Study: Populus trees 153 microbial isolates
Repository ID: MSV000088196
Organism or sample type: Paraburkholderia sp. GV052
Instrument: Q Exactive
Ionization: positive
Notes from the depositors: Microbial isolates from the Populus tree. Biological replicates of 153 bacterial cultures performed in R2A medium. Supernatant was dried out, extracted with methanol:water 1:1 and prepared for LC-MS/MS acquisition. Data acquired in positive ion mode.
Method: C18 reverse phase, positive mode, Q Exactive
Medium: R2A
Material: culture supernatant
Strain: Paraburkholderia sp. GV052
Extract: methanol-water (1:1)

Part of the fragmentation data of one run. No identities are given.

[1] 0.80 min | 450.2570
110.0715: I = 5, 127.0866: I = 3, 129.1025: I = 7, 136.0757: I = 4, 140.0818: I = 3, 156.0768: I = 4, 157.1084: I = 3, 182.0813: I = 4, 209.1399: I = 3, 217.1296: I = 5, 227.1392: I = 19, 237.1353: I = 5, 238.0934: I = 3, 268.1407: I = 6, 269.1609: I = 4, 286.1512: I = 27, 287.1540: I = 7, 288.2032: I = 8, 295.1763: I = 3, 304.1608: I = 4, 312.2034: I = 5, 318.1927: I = 3, 330.2139: I = 100, 331.2176: I = 11, 336.2028: I = 3, 337.1716: I = 3, 414.2348: I = 8, 450.2558: I = 34

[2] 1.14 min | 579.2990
129.1015: I = 3, 199.1182: I = 2, 225.0874: I = 6, 338.1713: I = 2, 346.1727: I = 6, 356.1822: I = 9, 398.2034: I = 2, 417.2465: I = 7, 424.2203: I = 3, 441.2457: I = 4, 459.2567: I = 100, 460.2600: I = 13, 543.2788: I = 6, 561.2892: I = 3, 579.2996: I = 43

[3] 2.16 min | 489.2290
102.0551: I = 2, 120.0809: I = 3, 129.1024: I = 5, 132.1021: I = 2, 148.0606: I = 3, 183.1130: I = 2, 201.1236: I = 2, 213.1237: I = 3, 217.0822: I = 3, 217.1339: I = 21, 229.1187: I = 11, 243.1344: I = 6, 245.0777: I = 12, 245.1137: I = 100, 246.1174: I = 5, 261.1450: I = 4, 330.1664: I = 7, 342.1658: I = 3, 358.1615: I = 9, 376.1718: I = 4, 392.1822: I = 4

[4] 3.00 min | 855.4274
110.0714: I = 2, 116.0708: I = 3, 120.0809: I = 3, 126.0551: I = 5, 127.0867: I = 3, 129.1023: I = 3, 167.0814: I = 2, 171.0767: I = 3, 195.1133: I = 7, 213.1236: I = 47, 214.1270: I = 3, 310.1765: I = 27, 350.1349: I = 4, 407.2295: I = 100, 408.2324: I = 17, 447.1889: I = 5, 518.2611: I = 2, 544.2401: I = 3, 546.2543: I = 2

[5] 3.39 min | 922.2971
337.0599: I = 18, 339.0756: I = 15, 368.0817: I = 16, 453.1189: I = 13, 465.1044: I = 18, 467.1474: I = 13, 479.0988: I = 32, 483.1160: I = 25, 493.1266: I = 49, 511.1396: I = 40, 535.1117: I = 21, 537.1526: I = 62, 546.1402: I = 28, 553.1207: I = 25, 555.1635: I = 15, 563.1190: I = 14, 569.1429: I = 16, 572.1194: I = 30, 579.1403: I = 13, 590.1298: I = 100, 591.1327: I = 13, 597.1501: I = 21, 608.1400: I = 32, 623.1633: I = 13, 641.1760: I = 25, 770.2671: I = 26, 788.2747: I = 13, 814.2919: I = 20

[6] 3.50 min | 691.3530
104.0529: I = 2, 116.0707: I = 4, 120.0810: I = 4, 129.1023: I = 2, 173.1287: I = 5, 201.1236: I = 22, 213.1236: I = 100, 214.1271: I = 6, 217.1340: I = 2, 245.1284: I = 5, 251.1215: I = 3, 287.1427: I = 5, 332.1640: I = 14, 360.1921: I = 4, 691.3501: I = 2

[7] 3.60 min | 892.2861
341.0909: I = 8, 353.0905: I = 17, 358.0447: I = 8, 397.0815: I = 10, 456.0938: I = 11, 463.1027: I = 19, 467.1331: I = 13, 481.1618: I = 7, 493.1184: I = 20, 495.1288: I = 16, 507.1421: I = 10, 518.1342: I = 10, 525.1525: I = 16, 536.1447: I = 8, 537.1492: I = 22, 551.1670: I = 10, 562.1350: I = 20, 569.1784: I = 13, 600.1888: I = 9, 601.1668: I = 7, 604.2201: I = 10, 622.2294: I = 22, 628.1817: I = 18, 642.1974: I = 9, 648.2467: I = 7, 660.2080: I = 100, 661.2107: I = 21, 678.2187: I = 36

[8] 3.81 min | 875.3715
254.1115: I = 3, 326.1564: I = 4, 327.1641: I = 2, 337.1251: I = 3, 338.1325: I = 7, 411.1855: I = 9, 439.1802: I = 2, 440.1878: I = 3, 454.2163: I = 4, 513.2406: I = 5, 528.2518: I = 14, 553.2845: I = 3, 558.2504: I = 3, 642.3201: I = 6, 685.3020: I = 3, 711.3774: I = 2, 712.3355: I = 13, 713.3543: I = 3, 741.3982: I = 4, 756.3394: I = 29, 757.3433: I = 8, 767.3680: I = 3, 768.3748: I = 3, 785.3784: I = 100, 786.3811: I = 25, 797.3661: I = 2, 815.3763: I = 13, 816.3790: I = 3

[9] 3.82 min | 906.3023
337.0596: I = 18, 369.1227: I = 23, 412.0683: I = 15, 425.1122: I = 15, 456.0943: I = 20, 463.1028: I = 15, 465.1050: I = 17, 483.1165: I = 14, 493.1266: I = 36, 508.1867: I = 14, 511.1393: I = 22, 535.1110: I = 19, 537.1525: I = 51, 546.1650: I = 13, 553.1201: I = 17, 563.1940: I = 24, 597.1492: I = 14, 618.2337: I = 13, 630.2339: I = 27, 636.2449: I = 15, 641.1750: I = 26, 647.2120: I = 24, 656.2115: I = 26, 674.2237: I = 100, 675.2270: I = 21, 692.2341: I = 38, 754.2710: I = 16, 798.2983: I = 14

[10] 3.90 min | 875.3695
326.1569: I = 4, 327.1633: I = 2, 337.1252: I = 3, 338.1323: I = 8, 398.1902: I = 2, 411.1860: I = 8, 436.1814: I = 2, 439.1805: I = 3, 440.1882: I = 3, 454.2168: I = 4, 493.1260: I = 4, 513.2408: I = 4, 528.2520: I = 13, 537.1523: I = 3, 553.2843: I = 3, 558.2501: I = 3, 642.3204: I = 6, 674.2241: I = 4, 685.3051: I = 4, 712.3417: I = 11, 713.3480: I = 4, 741.3876: I = 3, 756.3391: I = 28, 757.3428: I = 9, 785.3785: I = 100, 786.3816: I = 26, 815.3762: I = 12, 816.3748: I = 3

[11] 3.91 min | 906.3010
337.0598: I = 17, 344.0288: I = 14, 369.1224: I = 15, 456.0942: I = 13, 463.1027: I = 15, 465.1062: I = 22, 483.1165: I = 14, 493.1267: I = 44, 508.1856: I = 11, 511.1369: I = 19, 535.1103: I = 16, 537.1523: I = 65, 538.1545: I = 11, 546.1640: I = 11, 553.1205: I = 16, 563.1941: I = 19, 597.1490: I = 17, 623.1643: I = 11, 630.2349: I = 28, 641.1752: I = 25, 647.2123: I = 20, 656.2125: I = 26, 674.2234: I = 100, 675.2269: I = 21, 692.2340: I = 36, 710.2435: I = 13, 754.2708: I = 15, 798.2973: I = 14

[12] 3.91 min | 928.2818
475.1013: I = 25, 476.0841: I = 22, 501.0800: I = 22, 501.1156: I = 79, 503.0948: I = 27, 515.1082: I = 34, 518.0960: I = 51, 527.0938: I = 27, 533.1190: I = 90, 545.1057: I = 73, 559.1347: I = 66, 562.1216: I = 29, 575.1042: I = 77, 577.1454: I = 52, 589.1328: I = 46, 603.1609: I = 26, 607.1426: I = 48, 619.1304: I = 100, 621.1722: I = 29, 633.1566: I = 37, 651.1700: I = 57, 658.2277: I = 39, 676.2374: I = 25, 681.1680: I = 27, 696.2067: I = 34, 714.2164: I = 52, 718.2348: I = 22, 795.2600: I = 21

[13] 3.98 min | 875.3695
254.1112: I = 3, 326.1562: I = 4, 337.1248: I = 2, 338.1323: I = 6, 398.1906: I = 3, 411.1858: I = 9, 439.1802: I = 2, 440.1873: I = 3, 454.2153: I = 4, 513.2408: I = 4, 528.2521: I = 14, 553.2850: I = 3, 558.2494: I = 3, 642.3168: I = 5, 685.3026: I = 3, 711.3778: I = 3, 712.3375: I = 10, 756.3394: I = 29, 757.3439: I = 6, 768.3738: I = 3, 785.3784: I = 100, 786.3816: I = 26, 797.3660: I = 2, 815.3751: I = 14, 816.3785: I = 4

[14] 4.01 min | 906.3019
337.0598: I = 23, 456.0960: I = 15, 491.1215: I = 17, 493.1273: I = 35, 508.1847: I = 15, 509.1317: I = 23, 511.1407: I = 19, 519.1412: I = 26, 535.1105: I = 17, 537.1531: I = 63, 553.1218: I = 20, 563.1973: I = 20, 579.1379: I = 16, 597.1491: I = 15, 623.1633: I = 19, 630.2344: I = 25, 641.1747: I = 26, 647.2114: I = 20, 656.2095: I = 31, 662.2646: I = 18, 674.2236: I = 100, 675.2255: I = 25, 692.2333: I = 38, 700.2379: I = 17, 718.2498: I = 21, 736.2609: I = 19, 754.2708: I = 21, 798.2990: I = 20

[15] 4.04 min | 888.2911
321.0648: I = 15, 337.0593: I = 29, 339.0751: I = 15, 395.1382: I = 27, 438.0834: I = 18, 449.1362: I = 100, 449.1833: I = 21, 461.1231: I = 18, 467.1469: I = 34, 477.1797: I = 27, 479.1336: I = 31, 489.1184: I = 22, 491.1216: I = 44, 509.1320: I = 79, 519.1422: I = 74, 527.1420: I = 15, 533.1693: I = 16, 534.2015: I = 47, 562.1960: I = 17, 589.2089: I = 20, 644.2503: I = 45, 656.2498: I = 28, 662.2603: I = 33, 673.2288: I = 23, 682.2289: I = 42, 700.2395: I = 57, 718.2501: I = 31, 736.2607: I = 18

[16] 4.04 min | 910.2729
447.0944: I = 18, 457.1253: I = 20, 474.1048: I = 20, 483.1058: I = 21, 489.1288: I = 59, 501.1165: I = 86, 527.0948: I = 18, 527.1319: I = 22, 529.1118: I = 17, 531.1130: I = 40, 541.1234: I = 57, 544.1116: I = 34, 553.1112: I = 20, 559.1343: I = 49, 571.1215: I = 37, 585.1505: I = 30, 589.1330: I = 22, 601.1198: I = 100, 603.1596: I = 25, 615.1483: I = 22, 633.1588: I = 45, 663.1570: I = 16, 666.2316: I = 25, 678.2335: I = 16, 684.2430: I = 37, 702.2521: I = 23, 722.2204: I = 19, 740.2306: I = 26

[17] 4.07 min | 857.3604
254.1113: I = 3, 326.1564: I = 8, 337.1248: I = 3, 338.1326: I = 5, 380.1797: I = 5, 410.1794: I = 4, 411.1853: I = 6, 436.2058: I = 4, 437.1883: I = 4, 495.2304: I = 6, 510.2413: I = 20, 511.2454: I = 3, 535.2745: I = 3, 540.2388: I = 3, 624.3094: I = 5, 667.2919: I = 3, 693.3668: I = 4, 694.3214: I = 13, 695.3456: I = 3, 723.3821: I = 5, 738.3289: I = 31, 739.3326: I = 7, 749.3578: I = 3, 750.3646: I = 3, 767.3678: I = 100, 768.3708: I = 22, 779.3544: I = 3, 797.3659: I = 11

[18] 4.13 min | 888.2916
337.0591: I = 8, 395.1381: I = 7, 425.2010: I = 7, 449.1366: I = 26, 449.1834: I = 6, 461.1241: I = 6, 467.1472: I = 8, 477.1786: I = 6, 479.1346: I = 10, 489.1183: I = 7, 491.1215: I = 10, 509.1322: I = 25, 519.1423: I = 20, 534.2019: I = 11, 542.2676: I = 17, 589.2081: I = 6, 642.3198: I = 8, 644.2500: I = 15, 656.2495: I = 7, 662.2604: I = 11, 682.2289: I = 10, 700.2391: I = 18, 712.3488: I = 6, 718.2509: I = 9, 726.3417: I = 11, 770.3551: I = 33, 799.3945: I = 100, 829.3918: I = 14

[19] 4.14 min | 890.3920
268.1270: I = 7, 340.1723: I = 6, 341.1799: I = 5, 351.1405: I = 5, 352.1485: I = 9, 425.2014: I = 11, 426.2047: I = 5, 454.2053: I = 5, 527.2566: I = 7, 542.2676: I = 20, 543.2707: I = 7, 553.2860: I = 5, 565.2086: I = 5, 572.2671: I = 7, 642.3206: I = 10, 643.3244: I = 4, 676.2413: I = 5, 712.3488: I = 5, 726.3407: I = 12, 727.3461: I = 6, 770.3555: I = 36, 771.3586: I = 26, 782.3917: I = 7, 799.3943: I = 100, 800.3976: I = 77, 801.4015: I = 9, 829.3926: I = 15, 830.3950: I = 11

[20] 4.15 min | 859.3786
254.1114: I = 3, 281.1476: I = 2, 326.1560: I = 3, 337.1249: I = 2, 338.1329: I = 7, 382.1960: I = 2, 410.1783: I = 3, 411.1854: I = 9, 438.2202: I = 4, 512.2346: I = 3, 528.2518: I = 6, 537.2906: I = 3, 558.2512: I = 2, 595.2831: I = 3, 622.3071: I = 2, 626.3251: I = 7, 652.3407: I = 2, 669.3062: I = 3, 696.3430: I = 13, 725.4008: I = 5, 740.3444: I = 28, 741.3491: I = 6, 752.3798: I = 3, 768.3726: I = 5, 769.3834: I = 100, 770.3873: I = 23, 799.3824: I = 16, 800.3824: I = 4

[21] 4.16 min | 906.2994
337.0597: I = 24, 344.0284: I = 13, 368.0781: I = 13, 369.1224: I = 18, 378.0735: I = 15, 423.1196: I = 16, 456.0938: I = 14, 463.1014: I = 12, 465.1058: I = 18, 467.1476: I = 13, 483.1164: I = 14, 493.1257: I = 41, 511.1375: I = 26, 535.1105: I = 27, 537.1525: I = 49, 546.1652: I = 12, 553.1213: I = 20, 563.1909: I = 19, 564.1765: I = 15, 597.1482: I = 21, 630.2352: I = 43, 641.1747: I = 22, 647.2125: I = 20, 656.2086: I = 25, 674.2242: I = 100, 675.2236: I = 17, 692.2328: I = 36, 798.2963: I = 16

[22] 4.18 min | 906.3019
339.0758: I = 18, 453.1194: I = 15, 456.0945: I = 22, 465.1060: I = 24, 467.1469: I = 20, 483.1166: I = 16, 493.1283: I = 47, 508.1862: I = 14, 511.1364: I = 22, 535.1093: I = 22, 537.1523: I = 66, 538.1537: I = 14, 548.1201: I = 14, 553.1227: I = 19, 563.1920: I = 25, 579.1379: I = 14, 623.1654: I = 18, 630.2338: I = 29, 636.2418: I = 20, 641.1740: I = 23, 647.2111: I = 23, 656.2131: I = 29, 670.2370: I = 16, 674.2228: I = 100, 675.2247: I = 17, 688.2395: I = 22, 692.2310: I = 37, 736.2603: I = 14

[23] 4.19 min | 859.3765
143.0816: I = 2, 237.1333: I = 2, 254.1112: I = 4, 326.1561: I = 5, 337.1242: I = 3, 338.1321: I = 7, 382.1947: I = 4, 411.1855: I = 6, 415.1166: I = 4, 425.2030: I = 2, 438.2202: I = 4, 439.1799: I = 3, 528.2521: I = 7, 581.2145: I = 3, 626.3239: I = 5, 669.3068: I = 3, 696.3450: I = 13, 725.3902: I = 5, 740.3446: I = 29, 741.3483: I = 3, 751.3679: I = 3, 752.3786: I = 3, 768.3715: I = 12, 769.3835: I = 100, 770.3885: I = 24, 799.3879: I = 14, 800.3878: I = 4, 830.3648: I = 3

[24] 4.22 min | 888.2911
337.0595: I = 29, 339.0752: I = 24, 395.1384: I = 26, 449.1364: I = 83, 449.1847: I = 24, 467.1473: I = 36, 477.1798: I = 21, 479.1328: I = 26, 488.1595: I = 21, 489.1185: I = 23, 491.1208: I = 29, 507.1294: I = 22, 509.1325: I = 73, 519.1420: I = 81, 533.2161: I = 19, 534.2010: I = 43, 589.2081: I = 18, 608.2007: I = 18, 644.2503: I = 59, 656.2517: I = 29, 662.2606: I = 49, 673.2285: I = 19, 682.2276: I = 43, 700.2402: I = 63, 718.2504: I = 30, 736.2610: I = 21, 770.3575: I = 33, 799.3931: I = 100

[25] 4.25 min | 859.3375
415.1160: I = 30, 418.1266: I = 20, 481.1991: I = 22, 507.2159: I = 17, 528.1875: I = 33, 537.1915: I = 29, 540.1738: I = 25, 552.2248: I = 20, 555.2086: I = 17, 558.1838: I = 20, 563.2063: I = 22, 581.2200: I = 29, 599.2278: I = 32, 602.2125: I = 30, 613.1981: I = 18, 675.2684: I = 22, 703.2365: I = 28, 711.3163: I = 20, 725.3158: I = 17, 739.3096: I = 26, 755.3288: I = 17, 767.3035: I = 34, 783.3340: I = 35, 785.3135: I = 94, 786.3171: I = 21, 811.3294: I = 30, 829.3402: I = 100, 830.3442: I = 27

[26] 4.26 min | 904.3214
353.0912: I = 8, 409.1173: I = 14, 463.1649: I = 11, 467.1336: I = 5, 491.1585: I = 7, 508.1861: I = 4, 509.1693: I = 4, 520.1866: I = 5, 547.1256: I = 8, 548.1807: I = 17, 565.2079: I = 6, 630.2348: I = 11, 635.2128: I = 4, 649.2245: I = 4, 658.2292: I = 29, 659.2310: I = 5, 664.2502: I = 4, 672.2446: I = 15, 678.2678: I = 8, 688.2288: I = 4, 690.2553: I = 100, 691.2579: I = 14, 706.2369: I = 5, 708.2660: I = 13, 716.2731: I = 6, 734.2795: I = 4, 738.2672: I = 9, 801.2695: I = 5

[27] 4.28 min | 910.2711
470.0746: I = 16, 501.1157: I = 26, 514.1011: I = 17, 527.0947: I = 20, 527.1317: I = 21, 529.1106: I = 13, 541.1241: I = 34, 545.1054: I = 14, 549.1248: I = 100, 550.1267: I = 12, 553.1102: I = 21, 557.0925: I = 13, 559.1340: I = 39, 567.1370: I = 12, 571.1220: I = 74, 575.1020: I = 16, 585.1503: I = 24, 589.1327: I = 69, 597.1373: I = 17, 601.1204: I = 25, 603.1619: I = 20, 615.1480: I = 49, 619.1302: I = 79, 620.1338: I = 14, 633.1592: I = 32, 645.1459: I = 49, 663.1594: I = 20, 684.2437: I = 18

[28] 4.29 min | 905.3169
280.0382: I = 21, 298.0491: I = 10, 320.0570: I = 31, 321.0642: I = 15, 337.0596: I = 30, 352.0707: I = 16, 447.0954: I = 24, 448.1008: I = 10, 465.1059: I = 71, 466.1100: I = 21, 476.0982: I = 13, 483.1169: I = 14, 491.1209: I = 14, 492.0920: I = 27, 509.1322: I = 16, 535.1109: I = 100, 536.1135: I = 41, 553.1212: I = 15, 561.1270: I = 20, 579.1376: I = 64, 580.1400: I = 28, 597.1485: I = 13, 605.1537: I = 26, 606.1563: I = 13, 623.1641: I = 47, 624.1668: I = 26, 641.1744: I = 20, 642.1755: I = 14

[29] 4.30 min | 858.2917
244.0383: I = 13, 280.0385: I = 72, 298.0491: I = 56, 320.0579: I = 45, 321.0648: I = 34, 335.0671: I = 18, 336.0516: I = 13, 336.0752: I = 14, 337.0595: I = 82, 352.0464: I = 14, 352.0706: I = 46, 377.0784: I = 15, 395.1380: I = 17, 425.0862: I = 32, 435.0717: I = 15, 435.1071: I = 15, 438.0937: I = 13, 447.0957: I = 39, 465.1061: I = 100, 483.1180: I = 24, 491.1214: I = 26, 492.0935: I = 41, 508.1001: I = 14, 535.1116: I = 58, 553.1199: I = 14, 579.1389: I = 23, 767.3635: I = 13, 768.3690: I = 14

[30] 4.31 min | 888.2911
280.0382: I = 37, 298.0490: I = 23, 320.0572: I = 48, 321.0650: I = 18, 336.0754: I = 11, 337.0598: I = 48, 352.0708: I = 25, 377.0779: I = 18, 395.1381: I = 10, 447.0956: I = 40, 465.1059: I = 100, 466.1124: I = 10, 476.0977: I = 13, 483.1176: I = 20, 491.1215: I = 21, 492.0926: I = 33, 508.0999: I = 13, 509.1318: I = 16, 535.1111: I = 96, 536.1150: I = 18, 537.1536: I = 13, 553.1219: I = 16, 561.1266: I = 20, 579.1378: I = 46, 597.1479: I = 12, 605.1537: I = 23, 623.1639: I = 28, 641.1753: I = 19
